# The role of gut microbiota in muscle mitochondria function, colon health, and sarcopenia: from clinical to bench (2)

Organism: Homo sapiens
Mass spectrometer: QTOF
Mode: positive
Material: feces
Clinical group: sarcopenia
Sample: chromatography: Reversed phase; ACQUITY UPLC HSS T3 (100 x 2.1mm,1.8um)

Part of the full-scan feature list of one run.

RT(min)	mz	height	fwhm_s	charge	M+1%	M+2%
0.10	922.0	3.2e5	2	-	-	-
0.14	923.0	4.2e4	4	-	-	-
0.25	923.0	4.3e4	4	-	-	-
0.43	923.0	4.4e4	26	-	-	-
0.68	86.1	6.3e3	3	-	-	-
0.69	145.2	2.1e4	3	-	-	-
0.70	279.0	2.2e4	3	1	12	19
0.70	616.9	3.5e3	2	1	31	-
0.70	361.0	3.4e3	2	1	15	28
0.71	376.9	2.2e4	2	1	13	27
0.71	136.9	6.8e3	3	-	-	-
0.72	463.0	3.8e3	2	1	24	-
0.72	223.0	2.5e3	3	-	-	-
0.73	296.1	2.7e3	1	-	-	-
0.74	146.2	6.7e3	2	-	-	-
0.78	145.2	7.4e4	2	-	-	-
0.78	86.1	1.5e4	6	-	-	-
0.78	376.9	5.0e3	2	1	17	-
0.78	279.0	4.1e3	3	1	16	27
0.80	94.1	5.8e4	2	1	5	-
0.80	203.1	1.0e4	3	1	6	6
0.81	165.1	5.1e3	2	1	15	-
0.82	104.1	1.5e5	2	1	3	-
0.82	170.1	3.0e4	2	1	5	5
0.82	235.2	2.9e4	2	1	7	-
0.82	182.1	5.9e3	2	1	14	28
0.82	301.2	5.4e3	2	-	-	-
0.82	247.2	4.5e3	2	1	13	-
0.83	922.0	1.5e5	6	-	-	-
0.83	146.1	5.7e4	1	1	6	-
0.83	132.1	2.6e4	2	1	5	-
0.83	188.2	4.6e3	2	-	-	-
0.83	124.0	3.5e3	2	-	-	-
0.83	165.1	2.3e4	2	1	5	-
0.83	291.2	8.1e3	2	-	-	-
0.83	144.1	7.6e3	2	-	-	-
0.83	130.1	5.4e3	3	-	-	-
0.83	179.1	4.8e3	2	-	-	-
0.83	154.1	3.8e3	3	-	-	-
0.83	128.1	2.6e3	3	-	-	-
0.84	160.1	3.9e5	2	1	5	-
0.84	146.1	7.7e4	2	1	3	-
0.84	72.1	1.6e4	4	-	-	-
0.84	118.1	1.1e4	2	-	-	-
0.84	230.2	1.0e4	2	1	11	-
0.84	101.1	4.3e3	2	-	-	-
0.84	229.2	2.7e3	2	-	-	-
0.85	245.2	1.4e4	2	1	16	-
0.85	241.0	5.6e3	2	-	-	-
0.85	186.1	2.5e3	2	-	-	-
0.87	383.0	4.9e3	1	-	-	-
0.88	146.2	1.2e5	2	1	5	1
0.88	129.1	1.4e4	2	-	-	-
0.88	112.1	5.4e3	3	-	-	-
0.89	239.0	1.6e5	6	1	13	17
0.89	381.0	5.5e4	4	1	25	30
0.89	303.0	1.6e4	4	1	32	29
0.89	84.1	4.3e3	4	1	10	-
0.89	401.0	3.1e3	4	1	24	-
0.89	385.0	2.5e3	5	-	-	-
0.90	161.0	5.5e4	6	1	11	11
0.90	397.0	2.1e4	4	1	15	17
0.90	319.0	1.7e4	3	1	15	14
0.90	257.0	3.6e3	4	-	-	-
0.90	202.2	2.7e3	2	-	-	-
0.91	145.2	1.1e5	2	1	5	-
0.91	177.0	8.3e4	6	1	3	-
0.91	86.1	3.1e4	2	1	4	-
0.91	99.0	1.6e4	6	1	13	15
0.91	335.0	7.1e3	3	1	8	-
0.91	413.0	4.7e3	3	1	10	-
0.92	188.2	4.1e4	3	1	7	-
0.92	202.2	4.2e3	4	-	-	-
0.92	158.2	3.7e3	3	-	-	-
0.92	255.0	1.1e5	6	1	4	5
0.92	259.0	2.8e3	6	1	11	-
0.92	243.0	2.5e3	5	1	15	-
0.93	94.1	1.3e5	1	-	-	-
0.93	82.5	8.3e3	7	-	-	-
0.93	91.0	4.2e3	7	-	-	-
0.93	83.0	2.9e3	7	-	-	-
0.94	90.0	2.0e4	5	-	-	-
0.94	129.0	1.2e4	7	-	-	-
0.94	121.5	6.1e3	7	-	-	-
0.94	130.0	3.6e3	8	1	14	-
0.94	90.5	3.1e3	7	1	12	-
0.94	129.5	2.9e3	7	-	-	-
0.95	98.0	1.2e4	12	1	4	-
0.95	90.5	4.0e3	11	1	10	-
0.95	59.0	3.7e3	12	-	-	-
0.97	146.1	5.1e3	5	-	-	-
0.97	137.0	3.7e3	13	-	-	-
0.97	101.0	3.6e3	10	-	-	-
0.98	95.1	7.4e3	6	1	5	-
0.98	132.1	6.0e3	3	1	6	-
0.98	123.1	4.8e3	2	-	-	-
0.98	110.1	4.7e3	2	-	-	-
0.98	112.1	3.8e3	3	-	-	-
0.99	160.1	2.8e5	2	1	5	-
0.99	154.1	2.9e4	3	1	5	-
